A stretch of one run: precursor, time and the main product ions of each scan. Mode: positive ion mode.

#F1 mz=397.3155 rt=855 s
140.1156 -> 0.05 / 180.1093 -> 0.04 / 194.0979 -> 0.12 / 206.1216 -> 0.05 / 234.1324 -> 0.14 / 279.1915 -> 0.08 / 283.2021 -> 0.05 / 290.2134 -> 0.04 / 291.1968 -> 0.73 / 292.1976 -> 0.16 / 334.1165 -> 0.04 / 336.2177 -> 0.07 / 336.2585 -> 1.00 / 337.2636 -> 0.16 / 352.3866 -> 0.29 / 353.3897 -> 0.07 / 381.4338 -> 0.05 / 397.3145 -> 0.09

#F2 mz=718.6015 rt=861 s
109.1094 -> 0.07 / 120.0872 -> 0.04 / 149.1500 -> 0.06 / 239.2557 -> 0.06 / 261.1971 -> 0.05 / 294.3097 -> 0.05 / 308.3268 -> 0.06 / 313.2958 -> 0.05 / 339.3172 -> 0.04 / 441.1646 -> 0.04 / 451.2157 -> 0.04 / 575.5549 -> 0.30 / 576.5479 -> 0.12 / 577.5717 -> 1.00 / 578.5660 -> 0.19 / 579.5744 -> 0.07 / 581.2010 -> 0.04 / 697.3409 -> 0.06

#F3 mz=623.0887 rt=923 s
269.9601 -> 0.06 / 289.9697 -> 0.06 / 331.9837 -> 0.14 / 351.9916 -> 0.10 / 373.9996 -> 0.06 / 394.0062 -> 0.25 / 396.0025 -> 0.07 / 414.0146 -> 0.12 / 416.0100 -> 0.14 / 456.0282 -> 0.23 / 458.0217 -> 0.08 / 476.0375 -> 0.22 / 478.0334 -> 0.37 / 479.0294 -> 0.05 / 540.0547 -> 0.95 / 541.0594 -> 0.14 / 558.0667 -> 0.33 / 623.0884 -> 1.00

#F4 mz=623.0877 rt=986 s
287.9729 -> 0.05 / 289.9700 -> 0.11 / 290.9518 -> 0.05 / 329.9871 -> 0.05 / 331.9835 -> 0.12 / 351.9926 -> 0.10 / 394.0063 -> 0.22 / 396.0028 -> 0.06 / 414.0144 -> 0.16 / 416.0103 -> 0.14 / 456.0289 -> 0.20 / 458.0266 -> 0.07 / 476.0367 -> 0.22 / 478.0327 -> 0.36 / 540.0542 -> 0.92 / 541.0572 -> 0.11 / 558.0684 -> 0.35 / 623.0874 -> 1.00

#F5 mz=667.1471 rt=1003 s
186.9808 -> 0.06 / 210.0251 -> 0.06 / 243.1656 -> 0.05 / 262.1775 -> 0.07 / 329.9802 -> 0.07 / 383.4164 -> 0.06 / 457.0762 -> 0.05 / 458.7767 -> 0.06 / 478.0251 -> 0.06 / 522.5624 -> 0.07 / 540.0452 -> 0.05 / 541.0450 -> 0.06 / 558.0770 -> 0.10 / 564.0173 -> 0.06 / 593.2095 -> 0.06 / 602.1032 -> 0.06 / 622.0772 -> 1.00 / 623.0978 -> 0.21

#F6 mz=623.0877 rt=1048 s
269.9618 -> 0.05 / 287.9749 -> 0.05 / 289.9698 -> 0.07 / 331.9837 -> 0.11 / 351.9904 -> 0.09 / 353.9865 -> 0.06 / 394.0046 -> 0.21 / 414.0129 -> 0.15 / 416.0104 -> 0.12 / 456.0275 -> 0.22 / 458.0254 -> 0.06 / 476.0363 -> 0.21 / 478.0311 -> 0.34 / 540.0543 -> 0.90 / 541.0565 -> 0.13 / 558.0663 -> 0.31 / 559.0679 -> 0.05 / 623.0873 -> 1.00

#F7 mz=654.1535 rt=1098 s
110.0875 -> 0.07 / 113.0492 -> 0.08 / 136.0734 -> 1.00 / 171.0898 -> 0.07 / 187.0865 -> 0.09 / 189.1016 -> 0.07 / 217.0962 -> 0.08 / 226.1042 -> 0.08 / 227.0826 -> 0.11 / 233.2253 -> 0.06 / 317.2057 -> 0.06 / 348.1032 -> 0.13 / 385.2173 -> 0.07 / 386.2156 -> 0.07 / 403.1625 -> 0.06 / 428.0752 -> 0.07 / 610.3317 -> 0.08 / 651.3656 -> 0.06

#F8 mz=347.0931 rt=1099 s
97.0342 -> 0.11 / 110.0317 -> 0.06 / 111.1401 -> 0.08 / 135.0415 -> 0.09 / 136.0710 -> 0.71 / 137.0378 -> 0.19 / 137.0734 -> 0.12 / 145.0788 -> 0.08 / 152.0692 -> 1.00 / 166.0344 -> 0.07 / 170.0536 -> 0.07 / 171.0682 -> 0.07 / 199.0895 -> 0.06 / 213.1400 -> 0.07 / 262.1464 -> 0.07 / 264.0752 -> 0.07 / 301.1701 -> 0.11 / 311.2420 -> 0.07

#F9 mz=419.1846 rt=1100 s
121.0390 -> 0.05 / 128.0986 -> 0.06 / 129.1134 -> 0.11 / 130.0912 -> 0.08 / 131.1004 -> 0.07 / 137.0345 -> 1.00 / 147.1260 -> 0.44 / 151.1186 -> 0.06 / 160.1101 -> 0.06 / 191.0559 -> 0.06 / 220.1142 -> 0.30 / 221.1189 -> 0.10 / 233.1443 -> 0.05 / 266.1008 -> 0.07 / 269.0287 -> 0.06 / 283.1516 -> 0.53 / 284.1569 -> 0.06 / 357.2407 -> 0.06

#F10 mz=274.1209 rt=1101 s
139.0637 -> 0.31 / 149.0073 -> 1.00 / 158.0163 -> 0.55 / 159.0135 -> 0.23 / 172.1014 -> 0.25 / 181.1379 -> 0.23 / 191.0519 -> 0.74 / 196.0250 -> 0.65 / 197.0125 -> 0.40 / 201.0582 -> 0.25 / 202.1020 -> 0.38 / 227.1555 -> 0.24 / 239.1169 -> 0.27 / 257.0256 -> 0.24 / 259.0403 -> 0.31 / 261.0704 -> 0.33 / 265.1171 -> 0.31 / 271.0322 -> 0.56

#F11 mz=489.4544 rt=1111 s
95.0921 -> 0.10 / 119.0423 -> 0.08 / 142.0946 -> 0.07 / 147.0606 -> 0.07 / 158.1022 -> 0.07 / 218.1636 -> 0.08 / 259.1192 -> 0.07 / 260.1942 -> 0.07 / 289.0915 -> 0.07 / 315.1196 -> 0.07 / 355.1532 -> 0.07 / 426.3770 -> 0.11 / 444.3879 -> 1.00 / 445.2055 -> 0.08 / 445.3904 -> 0.26 / 446.3993 -> 0.23 / 487.3229 -> 0.09 / 489.4524 -> 0.51

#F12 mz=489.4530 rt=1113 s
133.0775 -> 0.07 / 148.0712 -> 0.07 / 175.0483 -> 0.07 / 183.1114 -> 0.08 / 196.1203 -> 0.07 / 248.1702 -> 0.08 / 278.1787 -> 0.09 / 281.0603 -> 0.07 / 297.1377 -> 0.08 / 346.1281 -> 0.09 / 369.3118 -> 0.09 / 370.3118 -> 0.09 / 392.1418 -> 0.08 / 426.3753 -> 0.16 / 444.3874 -> 1.00 / 445.3875 -> 0.47 / 446.3942 -> 0.17 / 489.4462 -> 0.63

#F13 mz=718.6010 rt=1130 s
95.0938 -> 0.13 / 107.0923 -> 0.08 / 111.0879 -> 0.08 / 165.0942 -> 0.08 / 209.1350 -> 0.08 / 265.2829 -> 0.14 / 266.1328 -> 0.08 / 305.1431 -> 0.08 / 355.2044 -> 0.09 / 356.1307 -> 0.08 / 424.2322 -> 0.08 / 483.1360 -> 0.08 / 545.2250 -> 0.09 / 575.5508 -> 0.30 / 576.5474 -> 0.26 / 577.5696 -> 1.00 / 578.5741 -> 0.63 / 579.5770 -> 0.12

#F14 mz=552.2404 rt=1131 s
148.0645 -> 0.29 / 164.0628 -> 0.26 / 233.0559 -> 0.32 / 279.9548 -> 0.59 / 280.9565 -> 0.24 / 281.9605 -> 0.93 / 282.9781 -> 0.26 / 283.9716 -> 1.00 / 297.9651 -> 0.38 / 298.9704 -> 0.30 / 299.9687 -> 0.82 / 323.9543 -> 0.29 / 325.9519 -> 0.36 / 327.9622 -> 0.22 / 506.2415 -> 0.22 / 508.2430 -> 0.56 / 550.2371 -> 0.39 / 552.2394 -> 0.83

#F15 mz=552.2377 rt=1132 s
134.9138 -> 0.23 / 148.0616 -> 0.31 / 164.0612 -> 0.23 / 231.0553 -> 0.38 / 233.0540 -> 0.28 / 251.0648 -> 0.17 / 279.9566 -> 0.32 / 280.9553 -> 0.33 / 281.9622 -> 0.86 / 282.9724 -> 0.34 / 283.9722 -> 0.95 / 297.9727 -> 0.51 / 298.9716 -> 0.16 / 299.9720 -> 0.72 / 323.9480 -> 0.29 / 325.9474 -> 0.27 / 550.2405 -> 0.75 / 552.2388 -> 1.00

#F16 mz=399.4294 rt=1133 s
97.1053 -> 0.05 / 121.0071 -> 0.04 / 138.0629 -> 0.03 / 179.1226 -> 0.03 / 194.1496 -> 0.04 / 206.0793 -> 0.04 / 238.0685 -> 0.04 / 265.1927 -> 0.03 / 281.1337 -> 0.03 / 290.9549 -> 0.05 / 292.1918 -> 0.04 / 311.3148 -> 0.08 / 336.2622 -> 0.04 / 352.3881 -> 1.00 / 353.3906 -> 0.26 / 381.4181 -> 0.21 / 382.4068 -> 0.10 / 383.4083 -> 0.06

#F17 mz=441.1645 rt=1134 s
111.0942 -> 0.04 / 139.0239 -> 0.04 / 151.0962 -> 0.04 / 158.9961 -> 0.07 / 159.0238 -> 0.25 / 164.1083 -> 0.04 / 169.1106 -> 0.38 / 170.1172 -> 0.10 / 177.0372 -> 0.04 / 185.9955 -> 0.04 / 217.0873 -> 0.04 / 260.1178 -> 0.25 / 263.1293 -> 0.04 / 305.1405 -> 1.00 / 305.2131 -> 0.06 / 306.1407 -> 0.25 / 313.2100 -> 0.05 / 441.1677 -> 0.20

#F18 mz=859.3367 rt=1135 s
169.1077 -> 0.05 / 259.1250 -> 0.04 / 260.1196 -> 0.03 / 305.1400 -> 0.53 / 441.1671 -> 1.00 / 442.1710 -> 0.32 / 463.1519 -> 0.04 / 540.2613 -> 0.03

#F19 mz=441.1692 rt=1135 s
121.0463 -> 0.03 / 123.0985 -> 0.03 / 146.0768 -> 0.03 / 159.0194 -> 0.11 / 169.1103 -> 0.47 / 170.1159 -> 0.03 / 244.1116 -> 0.03 / 259.1281 -> 0.04 / 260.1104 -> 0.20 / 296.0491 -> 0.03 / 305.1405 -> 1.00 / 305.2299 -> 0.03 / 306.1450 -> 0.15 / 309.2048 -> 0.03 / 441.1697 -> 0.15

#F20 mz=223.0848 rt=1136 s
109.0750 -> 0.26 / 132.0920 -> 0.29 / 135.0534 -> 0.29 / 149.1430 -> 0.18 / 156.0389 -> 0.23 / 191.0219 -> 0.69 / 192.0349 -> 0.23 / 195.0189 -> 0.19 / 195.0524 -> 0.18 / 204.1413 -> 0.24 / 207.0432 -> 0.84 / 208.0564 -> 0.30 / 209.0328 -> 1.00 / 210.0315 -> 0.56

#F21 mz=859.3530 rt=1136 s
259.1344 -> 0.03 / 305.1404 -> 0.44 / 306.1387 -> 0.07 / 441.1705 -> 1.00 / 442.1719 -> 0.19 / 443.1745 -> 0.05

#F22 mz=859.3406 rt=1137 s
305.1383 -> 0.39 / 306.1451 -> 0.06 / 441.1666 -> 1.00 / 442.1721 -> 0.19 / 443.1647 -> 0.04

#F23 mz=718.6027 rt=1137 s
95.0950 -> 0.06 / 97.1030 -> 0.06 / 109.1137 -> 0.08 / 121.1096 -> 0.09 / 167.0569 -> 0.05 / 173.1225 -> 0.06 / 202.0978 -> 0.06 / 209.1487 -> 0.06 / 239.2501 -> 0.07 / 305.1452 -> 0.08 / 313.2976 -> 0.05 / 339.3137 -> 0.09 / 441.1606 -> 0.09 / 575.5570 -> 0.29 / 576.5620 -> 0.11 / 577.5728 -> 1.00 / 578.5780 -> 0.48 / 579.5803 -> 0.11

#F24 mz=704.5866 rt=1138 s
132.9942 -> 0.08 / 159.0201 -> 0.08 / 160.1323 -> 0.09 / 161.1609 -> 0.12 / 162.1194 -> 0.08 / 165.1798 -> 0.13 / 173.0583 -> 0.08 / 221.1217 -> 0.08 / 305.1353 -> 0.15 / 340.1311 -> 0.08 / 441.1681 -> 0.29 / 454.3394 -> 0.08 / 477.1088 -> 0.08 / 507.1127 -> 0.08 / 563.5518 -> 1.00 / 564.5669 -> 0.39 / 565.5745 -> 0.20 / 566.5544 -> 0.11

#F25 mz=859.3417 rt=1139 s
305.1408 -> 0.50 / 306.1454 -> 0.07 / 441.1660 -> 1.00 / 442.1702 -> 0.23

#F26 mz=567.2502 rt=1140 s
178.1153 -> 0.07 / 282.3063 -> 0.24 / 296.9659 -> 0.07 / 297.9501 -> 0.12 / 310.3407 -> 0.15 / 313.9585 -> 0.13 / 315.9706 -> 0.11 / 317.9753 -> 0.08 / 325.9416 -> 0.07 / 327.3701 -> 0.07 / 341.9492 -> 0.07 / 345.9610 -> 0.08 / 475.2331 -> 0.11 / 477.2564 -> 0.22 / 508.2279 -> 0.08 / 551.1937 -> 0.08 / 565.2543 -> 0.14 / 567.2537 -> 1.00

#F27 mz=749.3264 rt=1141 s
127.0775 -> 0.05 / 184.1551 -> 0.05 / 187.0816 -> 0.05 / 223.1149 -> 0.05 / 311.1839 -> 0.05 / 323.2982 -> 0.06 / 419.1870 -> 0.09 / 441.1727 -> 0.07 / 452.2745 -> 0.06 / 463.1559 -> 0.07 / 480.4143 -> 0.05 / 570.3300 -> 0.07 / 603.5818 -> 0.06 / 604.5862 -> 0.08 / 657.2947 -> 0.05 / 659.3270 -> 0.17 / 660.3232 -> 0.08 / 749.3315 -> 1.00

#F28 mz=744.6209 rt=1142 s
95.0934 -> 0.09 / 135.1302 -> 0.12 / 233.0515 -> 0.09 / 235.1372 -> 0.12 / 245.1228 -> 0.08 / 265.2770 -> 0.14 / 283.1584 -> 0.07 / 308.3239 -> 0.09 / 322.3445 -> 0.09 / 339.3182 -> 0.18 / 355.1634 -> 0.10 / 429.2582 -> 0.07 / 441.1709 -> 0.09 / 447.0584 -> 0.11 / 555.4778 -> 0.07 / 603.5942 -> 1.00 / 604.5939 -> 0.31 / 605.6196 -> 0.23

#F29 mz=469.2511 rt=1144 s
98.0758 -> 0.08 / 109.0717 -> 0.06 / 133.1167 -> 0.07 / 153.1002 -> 0.08 / 207.1152 -> 0.07 / 225.1366 -> 0.07 / 239.0986 -> 0.07 / 286.1102 -> 0.07 / 305.1415 -> 0.10 / 345.1627 -> 0.08 / 367.2834 -> 0.07 / 379.2418 -> 0.08 / 393.2465 -> 0.07 / 413.2424 -> 0.07 / 425.1775 -> 0.08 / 451.8317 -> 0.07 / 467.2678 -> 0.08 / 469.2442 -> 1.00

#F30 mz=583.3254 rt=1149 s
115.0827 -> 0.04 / 120.0901 -> 0.06 / 235.1128 -> 0.05 / 269.9793 -> 0.05 / 275.0397 -> 0.04 / 281.1522 -> 0.07 / 285.9736 -> 0.08 / 309.1710 -> 0.05 / 331.0018 -> 0.08 / 339.1667 -> 0.04 / 351.0346 -> 0.04 / 379.1061 -> 0.04 / 425.1134 -> 0.05 / 537.2439 -> 0.07 / 538.2459 -> 0.26 / 540.2700 -> 0.05 / 581.2786 -> 0.05 / 583.3320 -> 1.00

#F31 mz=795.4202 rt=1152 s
107.0928 -> 0.03 / 173.0923 -> 0.03 / 252.0788 -> 0.03 / 283.1545 -> 0.03 / 287.1748 -> 0.06 / 289.1830 -> 0.03 / 311.3158 -> 0.04 / 315.2098 -> 0.03 / 319.2408 -> 0.04 / 425.1698 -> 0.07 / 425.2515 -> 0.03 / 445.3860 -> 0.03 / 447.1812 -> 0.03 / 705.3363 -> 0.03 / 705.4117 -> 0.08 / 749.3816 -> 0.03 / 793.6476 -> 0.03 / 795.4163 -> 1.00

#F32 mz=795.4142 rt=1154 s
97.1119 -> 0.08 / 115.0665 -> 0.06 / 123.0860 -> 0.07 / 135.0774 -> 0.07 / 283.1494 -> 0.06 / 307.0671 -> 0.07 / 349.2996 -> 0.08 / 371.1616 -> 0.06 / 439.1009 -> 0.07 / 441.1710 -> 0.08 / 447.1584 -> 0.09 / 482.3754 -> 0.06 / 642.6602 -> 0.07 / 705.4116 -> 0.10 / 728.0130 -> 0.07 / 749.4122 -> 0.08 / 788.6922 -> 0.07 / 795.4125 -> 1.00

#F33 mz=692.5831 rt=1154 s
95.0933 -> 0.09 / 171.0474 -> 0.12 / 221.1376 -> 0.07 / 237.2396 -> 0.10 / 239.2617 -> 0.13 / 253.1221 -> 0.07 / 282.3055 -> 0.11 / 304.1906 -> 0.07 / 311.2991 -> 0.07 / 385.2221 -> 0.07 / 401.2489 -> 0.09 / 425.1636 -> 0.10 / 488.0992 -> 0.07 / 549.5397 -> 0.58 / 550.5443 -> 0.14 / 551.5547 -> 1.00 / 552.5623 -> 0.17 / 553.5620 -> 0.07

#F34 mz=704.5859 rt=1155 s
137.1434 -> 0.07 / 147.0907 -> 0.05 / 151.1632 -> 0.12 / 167.0453 -> 0.07 / 184.0971 -> 0.05 / 191.1954 -> 0.06 / 219.0782 -> 0.06 / 252.2612 -> 0.06 / 287.1792 -> 0.05 / 294.3210 -> 0.11 / 313.3200 -> 0.05 / 369.2878 -> 0.05 / 385.1782 -> 0.06 / 391.2823 -> 0.06 / 563.4965 -> 0.17 / 563.5610 -> 1.00 / 564.5546 -> 0.40 / 565.5580 -> 0.13

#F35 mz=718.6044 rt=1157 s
95.0938 -> 0.03 / 97.1105 -> 0.03 / 109.1092 -> 0.08 / 121.1117 -> 0.03 / 123.1248 -> 0.05 / 239.2555 -> 0.08 / 265.2778 -> 0.04 / 308.3225 -> 0.05 / 339.3211 -> 0.04 / 575.5530 -> 0.16 / 576.5562 -> 0.11 / 577.5718 -> 1.00 / 578.5773 -> 0.40 / 579.5758 -> 0.09

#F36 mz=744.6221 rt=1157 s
97.1132 -> 0.04 / 109.1101 -> 0.06 / 121.1075 -> 0.05 / 149.1445 -> 0.05 / 164.0228 -> 0.09 / 235.1268 -> 0.05 / 265.2767 -> 0.06 / 281.1844 -> 0.05 / 302.1417 -> 0.04 / 308.3208 -> 0.07 / 339.3202 -> 0.07 / 340.3316 -> 0.04 / 442.1746 -> 0.04 / 603.4922 -> 0.04 / 603.5907 -> 1.00 / 604.5909 -> 0.25 / 605.5880 -> 0.11 / 742.3267 -> 0.07

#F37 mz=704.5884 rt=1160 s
95.0963 -> 0.07 / 97.1093 -> 0.08 / 109.1074 -> 0.16 / 125.1438 -> 0.06 / 135.1228 -> 0.08 / 167.1333 -> 0.08 / 184.0917 -> 0.06 / 225.0608 -> 0.10 / 239.2576 -> 0.22 / 280.3057 -> 0.06 / 294.3056 -> 0.16 / 313.3023 -> 0.12 / 325.3057 -> 0.09 / 563.5594 -> 1.00 / 564.5573 -> 0.45 / 565.5700 -> 0.25 / 644.2523 -> 0.06 / 696.2501 -> 0.07

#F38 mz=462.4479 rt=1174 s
149.0377 -> 0.04 / 161.0392 -> 0.04 / 191.0929 -> 0.08 / 191.1331 -> 0.06 / 193.0395 -> 0.04 / 194.0358 -> 0.04 / 207.1679 -> 1.00 / 208.1673 -> 0.17 / 211.0434 -> 0.05 / 224.1936 -> 0.19 / 225.2050 -> 0.04 / 227.0414 -> 0.09 / 299.0827 -> 0.08 / 400.1818 -> 0.04 / 418.2286 -> 0.06 / 420.2208 -> 0.05 / 431.6853 -> 0.05 / 462.4502 -> 0.27

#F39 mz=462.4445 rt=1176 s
163.1033 -> 0.05 / 165.1187 -> 0.04 / 179.1708 -> 0.05 / 191.0926 -> 0.06 / 207.1674 -> 1.00 / 208.1713 -> 0.09 / 224.1931 -> 0.20 / 225.1975 -> 0.07 / 227.0518 -> 0.05 / 229.0301 -> 0.04 / 264.1002 -> 0.03 / 420.2275 -> 0.06 / 462.4502 -> 0.19

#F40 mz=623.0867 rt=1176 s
289.9698 -> 0.05 / 290.9519 -> 0.04 / 291.9633 -> 0.04 / 331.9862 -> 0.09 / 333.9760 -> 0.04 / 351.9951 -> 0.05 / 374.0010 -> 0.04 / 394.0060 -> 0.19 / 414.0150 -> 0.11 / 416.0103 -> 0.11 / 456.0289 -> 0.13 / 476.0375 -> 0.18 / 478.0321 -> 0.30 / 540.0560 -> 0.82 / 541.0579 -> 0.09 / 558.0667 -> 0.24 / 559.0732 -> 0.04 / 623.0894 -> 1.00

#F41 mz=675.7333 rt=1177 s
95.0945 -> 0.06 / 97.1093 -> 0.06 / 109.1130 -> 0.08 / 111.1246 -> 0.09 / 123.1270 -> 0.05 / 135.1296 -> 0.14 / 156.1517 -> 0.09 / 170.1661 -> 0.07 / 184.1880 -> 0.09 / 212.2207 -> 0.12 / 240.2585 -> 0.09 / 268.2925 -> 0.06 / 303.3361 -> 0.18 / 304.3429 -> 0.07 / 321.3456 -> 0.33 / 322.3482 -> 0.07 / 338.3749 -> 1.00 / 339.3763 -> 0.44

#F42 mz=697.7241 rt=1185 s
198.1291 -> 0.07 / 233.1948 -> 0.03 / 263.1910 -> 0.04 / 360.3544 -> 1.00 / 361.3602 -> 0.31 / 696.1302 -> 0.19

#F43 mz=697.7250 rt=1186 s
132.0176 -> 0.05 / 158.1408 -> 0.05 / 175.0318 -> 0.06 / 190.0621 -> 0.06 / 198.1298 -> 0.07 / 302.1509 -> 0.06 / 318.2183 -> 0.07 / 326.2519 -> 0.07 / 327.1216 -> 0.08 / 357.1944 -> 0.09 / 360.3590 -> 1.00 / 361.3615 -> 0.32 / 369.1994 -> 0.06 / 381.1770 -> 0.06 / 393.2691 -> 0.05 / 426.0910 -> 0.06 / 509.2035 -> 0.05 / 696.1397 -> 0.24

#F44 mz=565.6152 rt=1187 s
109.0759 -> 0.07 / 111.0908 -> 0.07 / 183.1204 -> 0.06 / 229.0687 -> 0.19 / 281.3276 -> 0.17 / 282.3066 -> 0.99 / 283.3090 -> 0.10 / 299.3297 -> 0.15 / 309.3573 -> 0.27 / 310.3380 -> 1.00 / 311.3347 -> 0.13 / 312.9619 -> 0.06 / 327.3758 -> 0.14 / 360.3614 -> 0.09 / 365.2507 -> 0.06 / 424.3208 -> 0.07 / 475.2375 -> 0.07 / 565.6171 -> 0.17

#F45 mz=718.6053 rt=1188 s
109.1069 -> 0.03 / 111.1281 -> 0.04 / 155.0227 -> 0.03 / 189.0949 -> 0.03 / 225.2364 -> 0.03 / 239.2620 -> 0.04 / 253.1270 -> 0.03 / 265.2764 -> 0.08 / 281.1052 -> 0.05 / 308.3403 -> 0.05 / 339.3114 -> 0.03 / 412.2051 -> 0.03 / 575.5507 -> 0.16 / 576.5441 -> 0.06 / 577.5729 -> 1.00 / 578.5784 -> 0.36 / 579.5814 -> 0.10 / 580.5736 -> 0.04

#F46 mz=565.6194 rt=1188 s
195.1161 -> 0.07 / 219.1262 -> 0.08 / 229.0717 -> 0.12 / 279.1258 -> 0.07 / 281.3185 -> 0.18 / 282.3045 -> 1.00 / 283.2775 -> 0.08 / 283.3026 -> 0.18 / 284.3209 -> 0.10 / 293.1572 -> 0.07 / 299.3289 -> 0.20 / 300.3465 -> 0.07 / 309.3491 -> 0.18 / 310.3388 -> 0.63 / 311.3293 -> 0.25 / 375.2636 -> 0.09 / 477.2696 -> 0.10 / 563.4230 -> 0.09

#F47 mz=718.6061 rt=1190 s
95.0249 -> 0.03 / 109.1110 -> 0.04 / 155.0218 -> 0.04 / 155.1145 -> 0.03 / 227.1268 -> 0.03 / 239.2531 -> 0.13 / 265.2693 -> 0.04 / 308.3183 -> 0.05 / 313.2959 -> 0.06 / 339.3142 -> 0.06 / 407.1037 -> 0.03 / 575.5525 -> 0.10 / 577.5740 -> 1.00 / 578.5758 -> 0.46 / 579.5823 -> 0.08

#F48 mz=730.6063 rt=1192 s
109.1098 -> 0.20 / 123.0528 -> 0.10 / 123.1242 -> 0.06 / 131.0856 -> 0.07 / 149.1465 -> 0.09 / 165.0588 -> 0.07 / 210.1149 -> 0.07 / 237.1149 -> 0.06 / 251.2638 -> 0.09 / 294.2960 -> 0.06 / 485.1233 -> 0.07 / 538.2549 -> 0.06 / 589.5738 -> 1.00 / 590.5678 -> 0.28 / 591.5781 -> 0.12 / 592.5840 -> 0.15 / 684.2679 -> 0.06 / 690.1511 -> 0.06

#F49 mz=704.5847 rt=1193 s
103.1347 -> 0.07 / 132.9982 -> 0.07 / 135.1282 -> 0.06 / 162.1137 -> 0.06 / 164.9394 -> 0.07 / 165.1738 -> 0.06 / 191.1925 -> 0.07 / 233.0131 -> 0.08 / 239.2580 -> 0.12 / 294.3066 -> 0.12 / 311.1712 -> 0.06 / 313.2981 -> 0.13 / 373.2069 -> 0.09 / 399.2026 -> 0.06 / 430.1255 -> 0.07 / 563.5539 -> 1.00 / 564.5547 -> 0.54 / 565.5616 -> 0.09

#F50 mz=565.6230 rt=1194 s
148.0597 -> 0.06 / 163.1261 -> 0.09 / 209.1298 -> 0.06 / 219.1189 -> 0.06 / 231.1140 -> 0.06 / 281.3219 -> 0.14 / 282.3051 -> 0.74 / 283.3149 -> 0.12 / 299.3302 -> 0.08 / 300.3270 -> 0.06 / 309.3555 -> 0.14 / 310.3387 -> 1.00 / 311.3418 -> 0.16 / 312.3429 -> 0.06 / 327.3657 -> 0.15 / 520.2379 -> 0.06 / 563.4201 -> 0.07 / 565.6301 -> 0.06

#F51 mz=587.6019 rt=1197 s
181.0751 -> 0.08 / 201.0229 -> 0.07 / 252.1822 -> 0.18 / 285.1486 -> 0.06 / 289.2191 -> 0.07 / 305.2362 -> 0.07 / 311.1980 -> 0.07 / 316.9299 -> 0.07 / 350.2329 -> 0.07 / 353.9751 -> 0.07 / 390.2004 -> 0.06 / 391.2306 -> 0.07 / 415.2257 -> 0.07 / 447.1658 -> 0.07 / 542.2559 -> 0.10 / 558.0671 -> 0.06 / 584.3192 -> 0.09 / 587.6006 -> 1.00

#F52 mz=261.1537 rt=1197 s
97.0853 -> 0.05 / 107.0857 -> 0.06 / 119.0178 -> 0.09 / 121.0763 -> 0.05 / 123.0970 -> 0.07 / 134.1060 -> 0.06 / 137.0614 -> 0.06 / 149.1207 -> 0.08 / 173.1242 -> 0.06 / 179.1246 -> 0.07 / 186.0459 -> 0.07 / 189.1141 -> 0.08 / 204.1247 -> 0.06 / 206.1400 -> 0.06 / 210.1205 -> 0.05 / 221.0479 -> 0.06 / 261.1552 -> 1.00

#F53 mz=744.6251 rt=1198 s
95.0965 -> 0.09 / 123.0517 -> 0.11 / 164.0185 -> 0.10 / 165.1806 -> 0.13 / 247.1925 -> 0.08 / 265.2694 -> 0.08 / 298.2120 -> 0.09 / 308.3276 -> 0.09 / 339.3017 -> 0.09 / 458.0265 -> 0.08 / 507.0988 -> 0.08 / 578.6005 -> 0.09 / 602.5671 -> 0.08 / 603.5872 -> 1.00 / 604.5904 -> 0.58 / 605.5989 -> 0.22 / 675.0855 -> 0.09 / 741.5870 -> 0.12

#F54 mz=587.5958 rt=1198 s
135.0166 -> 0.49 / 143.0570 -> 0.69 / 148.0809 -> 0.57 / 160.0564 -> 0.48 / 173.0477 -> 0.57 / 177.0244 -> 0.55 / 197.0930 -> 0.71 / 261.1544 -> 0.55 / 274.1503 -> 0.47 / 291.9918 -> 0.52 / 305.2700 -> 0.48 / 317.9640 -> 0.47 / 425.1745 -> 0.50 / 427.2318 -> 0.48 / 519.9819 -> 0.56 / 550.4293 -> 0.52 / 558.0631 -> 1.00 / 584.3174 -> 0.58

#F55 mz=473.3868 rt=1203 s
111.0634 -> 0.04 / 113.0658 -> 0.05 / 135.0077 -> 0.04 / 158.9786 -> 0.04 / 166.9917 -> 0.04 / 168.9970 -> 0.04 / 173.0747 -> 0.04 / 173.0989 -> 0.04 / 213.0716 -> 0.06 / 250.2033 -> 0.04 / 253.1598 -> 0.05 / 320.0313 -> 0.04 / 338.0186 -> 0.04 / 375.2859 -> 0.05 / 411.2164 -> 0.04 / 471.3656 -> 0.28 / 471.4213 -> 0.05 / 473.3878 -> 1.00

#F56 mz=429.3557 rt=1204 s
105.0805 -> 0.04 / 132.9974 -> 0.04 / 158.9804 -> 0.04 / 175.0393 -> 0.03 / 196.9907 -> 0.03 / 205.1436 -> 0.04 / 226.9671 -> 0.11 / 243.0452 -> 0.04 / 255.0736 -> 0.04 / 298.1909 -> 0.05 / 301.1659 -> 0.04 / 349.2057 -> 0.04 / 350.2638 -> 0.04 / 363.0873 -> 0.03 / 371.1821 -> 0.05 / 382.2811 -> 0.06 / 427.3371 -> 0.18 / 429.3570 -> 1.00

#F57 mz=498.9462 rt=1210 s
121.0711 -> 0.06 / 158.9757 -> 1.00 / 159.9700 -> 0.06 / 160.9787 -> 0.06 / 161.0343 -> 0.09 / 167.0031 -> 0.06 / 171.0174 -> 0.06 / 176.0770 -> 0.06 / 190.9362 -> 0.07 / 190.9670 -> 0.08 / 226.9681 -> 0.74 / 252.0313 -> 0.06 / 297.0479 -> 0.05 / 434.2920 -> 0.12 / 434.4052 -> 0.06 / 451.3189 -> 0.07 / 452.3081 -> 0.06 / 497.3724 -> 0.06

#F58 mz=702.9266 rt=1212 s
158.9767 -> 0.19 / 226.9725 -> 1.00 / 227.9792 -> 0.11 / 362.9615 -> 0.19 / 387.0614 -> 0.03 / 430.9609 -> 0.07 / 563.5504 -> 0.07

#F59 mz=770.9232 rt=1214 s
158.9801 -> 0.12 / 226.9732 -> 1.00 / 227.9737 -> 0.06 / 294.9638 -> 0.05 / 362.9539 -> 0.19 / 430.9557 -> 0.12

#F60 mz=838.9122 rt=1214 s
158.9778 -> 0.09 / 226.9725 -> 1.00 / 227.9725 -> 0.05 / 294.9638 -> 0.11 / 362.9580 -> 0.48 / 430.9517 -> 0.36 / 498.9475 -> 0.09 / 566.9407 -> 0.06

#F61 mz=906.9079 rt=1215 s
158.9762 -> 0.11 / 216.9398 -> 0.04 / 226.9722 -> 1.00 / 227.9756 -> 0.07 / 294.9637 -> 0.17 / 362.9580 -> 0.59 / 430.9516 -> 0.55 / 431.9670 -> 0.05 / 498.9469 -> 0.19 / 566.9391 -> 0.09 / 634.9490 -> 0.03

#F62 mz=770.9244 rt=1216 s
158.9794 -> 0.13 / 226.9716 -> 1.00 / 227.9740 -> 0.05 / 294.9649 -> 0.05 / 362.9624 -> 0.22 / 430.9550 -> 0.14

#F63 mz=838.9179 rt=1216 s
158.9761 -> 0.11 / 226.9708 -> 1.00 / 294.9600 -> 0.08 / 362.9593 -> 0.47 / 430.9538 -> 0.46 / 498.9377 -> 0.08 / 566.9318 -> 0.04 / 634.9316 -> 0.03

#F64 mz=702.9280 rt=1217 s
158.9792 -> 0.23 / 226.9732 -> 1.00 / 227.9753 -> 0.04 / 294.9665 -> 0.05 / 362.9617 -> 0.15 / 430.9512 -> 0.05

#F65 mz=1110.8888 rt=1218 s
158.9801 -> 0.11 / 216.9455 -> 0.06 / 226.9739 -> 1.00 / 242.9545 -> 0.06 / 294.9665 -> 0.16 / 362.9598 -> 0.53 / 387.0504 -> 0.06 / 430.9543 -> 0.82 / 431.9567 -> 0.11 / 432.9507 -> 0.07 / 498.9486 -> 0.31 / 499.9427 -> 0.05 / 566.9418 -> 0.66 / 634.9310 -> 0.23 / 702.9251 -> 0.27 / 703.9352 -> 0.13 / 770.9200 -> 0.24 / 838.9254 -> 0.13

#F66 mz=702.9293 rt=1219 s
158.9767 -> 0.21 / 226.9721 -> 1.00 / 227.9741 -> 0.06 / 294.9665 -> 0.05 / 362.9579 -> 0.16 / 430.9573 -> 0.06 / 563.5468 -> 0.04

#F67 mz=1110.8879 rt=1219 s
158.9781 -> 0.21 / 226.9724 -> 1.00 / 242.9517 -> 0.13 / 294.9736 -> 0.13 / 299.0729 -> 0.05 / 352.9231 -> 0.10 / 362.9592 -> 0.59 / 430.9510 -> 0.88 / 431.9484 -> 0.10 / 436.9058 -> 0.06 / 446.9299 -> 0.05 / 498.9434 -> 0.41 / 566.9375 -> 0.27 / 634.9344 -> 0.12 / 702.9229 -> 0.31 / 770.9250 -> 0.11 / 837.9184 -> 0.05 / 838.9107 -> 0.10

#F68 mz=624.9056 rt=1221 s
158.9763 -> 0.03 / 216.9414 -> 0.06 / 226.9693 -> 0.13 / 352.9360 -> 0.03 / 478.0264 -> 0.05 / 540.0553 -> 0.11 / 558.0681 -> 0.03 / 622.0848 -> 1.00 / 623.0898 -> 0.20

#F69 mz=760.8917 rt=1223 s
146.9924 -> 0.04 / 158.9765 -> 0.29 / 200.9715 -> 0.06 / 216.9430 -> 0.50 / 218.9399 -> 0.12 / 226.9718 -> 1.00 / 242.9489 -> 0.08 / 352.9298 -> 0.13 / 362.9578 -> 0.15 / 420.9171 -> 0.10 / 430.9576 -> 0.10 / 445.0085 -> 0.04 / 482.9583 -> 0.05 / 505.3820 -> 0.04 / 691.5702 -> 0.05 / 757.0639 -> 0.05 / 757.5222 -> 0.04 / 757.6619 -> 0.04

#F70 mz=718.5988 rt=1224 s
95.0884 -> 0.07 / 106.9594 -> 0.08 / 165.1819 -> 0.09 / 200.9709 -> 0.06 / 216.9460 -> 0.09 / 226.9672 -> 0.40 / 242.9491 -> 0.23 / 244.9435 -> 0.08 / 247.2685 -> 0.08 / 265.2747 -> 0.07 / 308.3146 -> 0.13 / 310.9375 -> 0.07 / 339.3207 -> 0.12 / 378.2802 -> 0.08 / 576.5588 -> 0.08 / 577.5678 -> 1.00 / 578.5782 -> 0.31 / 579.6096 -> 0.09

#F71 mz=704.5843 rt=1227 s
97.0731 -> 0.03 / 151.1598 -> 0.04 / 158.9783 -> 0.07 / 175.0530 -> 0.06 / 226.9710 -> 0.22 / 294.3061 -> 0.04 / 313.2959 -> 0.07 / 317.9558 -> 0.03 / 325.2935 -> 0.05 / 362.9552 -> 0.03 / 563.5519 -> 1.00 / 564.5613 -> 0.36 / 565.5645 -> 0.10

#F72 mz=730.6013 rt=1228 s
95.0971 -> 0.09 / 124.1320 -> 0.06 / 135.1254 -> 0.05 / 140.0794 -> 0.09 / 164.0201 -> 0.12 / 176.0844 -> 0.05 / 208.9261 -> 0.06 / 226.9699 -> 0.09 / 234.2596 -> 0.05 / 294.2985 -> 0.09 / 334.0345 -> 0.05 / 458.2813 -> 0.04 / 478.9562 -> 0.05 / 589.5760 -> 1.00 / 590.5722 -> 0.42 / 591.5845 -> 0.22 / 592.5938 -> 0.06 / 727.5668 -> 0.09

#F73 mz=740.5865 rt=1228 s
111.1243 -> 0.09 / 120.9739 -> 0.16 / 164.0223 -> 0.44 / 231.0551 -> 0.12 / 233.0525 -> 0.09 / 308.3209 -> 0.12 / 325.3055 -> 0.09 / 442.2834 -> 0.09 / 577.5756 -> 0.29 / 578.5792 -> 0.20 / 599.5493 -> 0.49 / 599.6030 -> 0.08 / 603.5838 -> 1.00 / 604.5962 -> 0.09 / 697.5408 -> 0.23 / 698.5460 -> 0.12 / 699.5647 -> 0.09 / 740.5828 -> 0.25

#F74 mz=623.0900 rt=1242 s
289.9709 -> 0.07 / 290.9540 -> 0.06 / 329.9911 -> 0.05 / 331.9864 -> 0.12 / 351.9947 -> 0.07 / 353.9902 -> 0.06 / 394.0086 -> 0.18 / 414.0158 -> 0.15 / 416.0118 -> 0.14 / 456.0278 -> 0.20 / 458.0247 -> 0.05 / 476.0377 -> 0.18 / 478.0349 -> 0.31 / 479.0273 -> 0.04 / 540.0556 -> 0.89 / 541.0559 -> 0.11 / 558.0670 -> 0.23 / 623.0894 -> 1.00

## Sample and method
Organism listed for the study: Colostethus panamansis
Instrument: maXis
Sample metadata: setting: dorsal skin; extract: ethyl acetate; medium: R2A broth
Project: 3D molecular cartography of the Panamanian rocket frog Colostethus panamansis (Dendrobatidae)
